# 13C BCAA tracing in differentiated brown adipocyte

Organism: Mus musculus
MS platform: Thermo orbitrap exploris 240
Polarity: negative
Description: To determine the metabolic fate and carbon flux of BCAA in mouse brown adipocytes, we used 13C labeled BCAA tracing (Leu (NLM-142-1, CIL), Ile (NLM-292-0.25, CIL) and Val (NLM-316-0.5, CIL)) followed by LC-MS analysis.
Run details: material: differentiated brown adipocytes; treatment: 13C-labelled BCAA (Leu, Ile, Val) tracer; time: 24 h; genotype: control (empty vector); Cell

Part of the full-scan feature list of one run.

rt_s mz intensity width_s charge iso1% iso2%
298 262.0489 1.1e5 5 - - -
298 276.0661 1.1e5 15 - - -
298 321.0513 1.0e5 7 - - -
298 221.0125 8.9e4 5 - - -
298 170.1094 8.2e4 5 - - -
298 526.1656 8.2e4 5 1 33 -
298 411.1411 7.7e4 4 - - -
298 319.0898 7.7e4 7 - - -
298 286.0506 7.7e4 5 - - -
298 427.1188 7.6e4 4 - - -
298 163.0717 1.2e6 4 1 8 12
298 204.0860 5.1e5 3 - - -
298 123.9021 3.9e5 23 - - -
298 202.0837 3.2e5 5 - - -
298 330.1160 3.1e5 4 - - -
298 261.0414 2.5e5 3 - - -
298 114.9364 2.3e5 18 - - -
298 322.0612 2.2e5 7 1 21 -
298 150.0157 2.0e5 7 - - -
298 125.9004 1.8e5 12 - - -
298 288.0604 1.6e5 4 - - -
298 390.1433 1.5e5 3 - - -
298 324.0510 1.5e5 7 1 14 -
298 294.0404 1.4e5 5 - - -
298 254.1252 1.2e5 4 - - -
298 116.9345 1.1e5 16 - - -
298 213.0517 1.1e5 7 - - -
298 344.1347 1.0e5 5 - - -
298 154.0891 8.3e4 4 - - -
299 130.0510 1.0e6 3 1 9 8
299 183.0159 1.4e5 5 - - -
299 147.9466 8.1e4 28 - - -
300 256.0595 4.7e5 6 1 12 43
301 136.1074 7.1e5 3 - - -
302 201.0881 1.4e5 7 - - -
303 197.0430 5.3e5 6 - - -
303 163.0716 7.8e5 4 - - -
303 383.1305 3.8e5 5 1 16 -
303 135.1042 3.7e5 5 - - -
303 160.0615 2.8e5 4 - - -
303 294.0970 1.7e5 4 - - -
303 258.0751 1.6e5 5 - - -
303 278.1193 1.5e5 5 - - -
303 356.1114 1.4e5 5 - - -
303 212.0905 1.2e5 4 - - -
303 222.0983 1.1e5 4 - - -
303 86.0247 9.4e4 7 - - -
303 272.0992 8.3e4 4 - - -
303 288.0767 8.0e4 4 - - -
304 242.0519 1.0e6 9 1 7 2
304 146.0459 1.0e6 4 1 6 -
304 279.0836 4.9e5 3 - - -
304 285.0941 4.7e5 4 1 12 -
304 282.0846 2.3e5 4 - - -
304 146.0282 1.6e5 6 - - -
304 144.0303 1.1e5 4 - - -
305 180.0336 9.8e4 3 - - -
305 235.9537 7.5e4 13 - - -
306 179.0561 3.5e5 17 1 7 -
306 161.0091 1.0e5 7 - - -
307 330.1157 6.7e5 4 1 8 -
307 398.1666 3.2e5 7 - - -
307 303.0966 2.3e5 5 - - -
307 152.9959 1.5e5 3 - - -
307 119.0170 9.3e4 42 - - -
308 88.0404 6.9e5 3 - - -
308 119.0350 5.1e5 52 - - -
308 146.0459 3.5e5 3 - - -
308 379.1720 3.0e5 4 - - -
308 435.1984 3.0e5 4 1 21 68
308 365.1562 2.7e5 4 - - -
308 282.0967 1.9e5 9 - - -
308 306.1308 1.2e5 9 - - -
308 120.0569 8.3e4 11 - - -
309 218.0964 9.6e5 8 - - -
309 218.1089 9.5e5 3 - - -
309 332.0965 7.1e5 3 1 11 -
309 276.0621 7.1e5 9 1 13 -
309 444.2035 5.9e5 3 - - -
309 203.0856 4.3e5 5 - - -
309 437.2292 4.1e5 3 - - -
309 220.1103 3.9e5 8 - - -
309 318.0289 3.9e5 9 1 24 -
309 475.1698 3.0e5 3 1 29 -
309 146.0822 2.6e5 8 - - -
309 218.1170 2.2e5 4 - - -
309 694.2713 2.1e5 7 - - -
309 319.0551 2.1e5 9 1 16 -
309 700.2896 2.0e5 3 - - -
309 517.1549 2.0e5 3 - - -
309 535.1820 1.9e5 8 - - -
309 385.0725 1.9e5 9 - - -
309 218.0889 1.7e5 8 - - -
309 281.0886 1.6e5 5 - - -
309 218.1148 1.6e5 8 - - -
309 161.0455 1.5e5 60 - - -
309 538.1567 1.5e5 7 - - -
309 292.0361 1.5e5 8 - - -
309 91.0311 1.4e5 12 - - -
309 134.8947 1.3e5 8 - - -
309 298.0298 1.3e5 8 - - -
309 522.1793 1.2e5 7 - - -
309 221.1111 1.1e5 9 - - -
309 316.0716 1.1e5 3 - - -
309 519.2049 9.6e4 7 - - -
309 363.1404 9.6e4 3 - - -
309 360.1146 8.6e4 9 - - -
309 406.1524 8.5e4 5 - - -
309 617.1853 8.3e4 6 - - -
309 324.0743 7.9e4 3 - - -
309 409.1478 7.4e4 6 - - -
310 300.1067 1.1e6 9 1 13 -
310 75.0088 4.7e5 15 - - -
310 376.0923 2.4e5 9 1 24 -
310 364.1236 1.5e5 9 - - -
310 398.0832 9.3e4 9 - - -
310 369.1332 8.7e4 6 - - -
310 323.0809 8.1e4 9 - - -
311 272.0625 4.4e5 3 - - -
311 428.1772 2.8e5 7 1 25 -
311 202.0266 1.9e5 35 - - -
311 121.0296 1.6e5 89 - - -
311 458.0958 1.2e5 8 - - -
311 385.0836 7.9e4 9 - - -
312 245.0434 2.0e5 5 - - -
312 382.1093 1.7e5 9 - - -
312 300.0943 1.4e5 9 - - -
312 202.0929 1.3e5 9 - - -
313 155.0018 7.4e5 39 - - -
313 278.0592 2.4e5 9 - - -
313 316.0807 2.0e5 9 - - -
313 544.1736 1.7e5 7 - - -
313 304.0844 1.7e5 9 - - -
313 495.1730 1.1e5 3 - - -
313 182.9886 9.6e4 29 - - -
313 361.0393 7.5e4 9 - - -
313 202.0850 1.2e6 8 - - -
313 202.0739 8.8e5 4 - - -
313 88.0404 8.8e5 6 - - -
313 322.0774 7.6e5 9 - - -
313 202.0729 7.3e5 9 - - -
313 203.0743 5.5e5 8 - - -
313 219.1008 4.7e5 4 - - -
313 321.0810 2.4e5 9 - - -
313 244.0997 2.4e5 4 - - -
313 202.0904 2.1e5 5 - - -
313 308.0560 1.9e5 14 - - -
313 152.9959 1.4e5 3 - - -
313 541.1990 1.4e5 8 - - -
313 372.1771 1.3e5 4 - - -
313 201.0710 9.3e4 5 - - -
313 201.0584 8.0e4 9 - - -
313 358.0647 7.5e4 9 - - -
314 146.9660 1.2e6 7 - - -
314 160.0615 7.8e5 4 1 10 -
314 179.0381 1.8e5 37 - - -
314 202.0597 1.6e5 5 - - -
314 376.0995 7.7e4 8 - - -
315 182.0320 9.7e5 4 - - -
315 135.1042 6.1e5 4 - - -
315 222.1348 4.2e5 3 - - -
315 216.0878 3.8e5 4 - - -
315 278.1193 2.3e5 4 - - -
315 294.0970 2.1e5 4 - - -
315 132.8679 9.9e4 6 - - -
315 139.0262 9.3e4 6 - - -
316 256.0595 2.6e5 6 - - -
316 119.9470 2.4e5 8 - - -
316 242.0784 1.2e5 11 - - -
316 209.9492 1.1e5 2 - - -
316 92.9280 9.4e4 5 - - -
316 170.8333 7.9e4 3 - - -
317 192.9586 1.2e5 10 - - -
317 176.9811 7.4e4 21 - - -
318 197.0430 4.4e5 20 - - -
318 219.9776 1.4e5 20 - - -
318 283.0785 7.9e5 6 1 12 6
318 92.0345 5.3e5 3 - - -
319 307.1125 5.2e5 4 1 15 -
319 351.1017 3.5e5 4 1 17 -
319 124.9841 2.5e5 3 - - -
319 203.0232 1.7e5 38 - - -
319 184.0324 1.3e5 2 - - -
319 71.0139 1.1e5 22 - - -
319 259.0937 9.7e4 9 1 21 -
319 171.0275 8.9e4 5 - - -
320 335.0671 2.7e5 7 1 15 -
320 354.0737 1.7e5 5 - - -
320 238.0834 1.2e5 7 1 11 -
320 185.0126 1.1e5 4 - - -
320 357.0483 9.8e4 6 - - -
320 373.0837 7.7e4 4 - - -
323 230.0469 2.3e5 5 - - -
323 233.0214 2.1e5 4 - - -
323 306.0332 2.0e5 5 1 10 -
323 290.0556 1.5e5 5 - - -
323 388.0360 8.8e4 5 - - -
323 285.0941 8.1e4 5 - - -
323 372.0584 7.5e4 3 - - -
323 296.0989 1.5e5 6 - - -
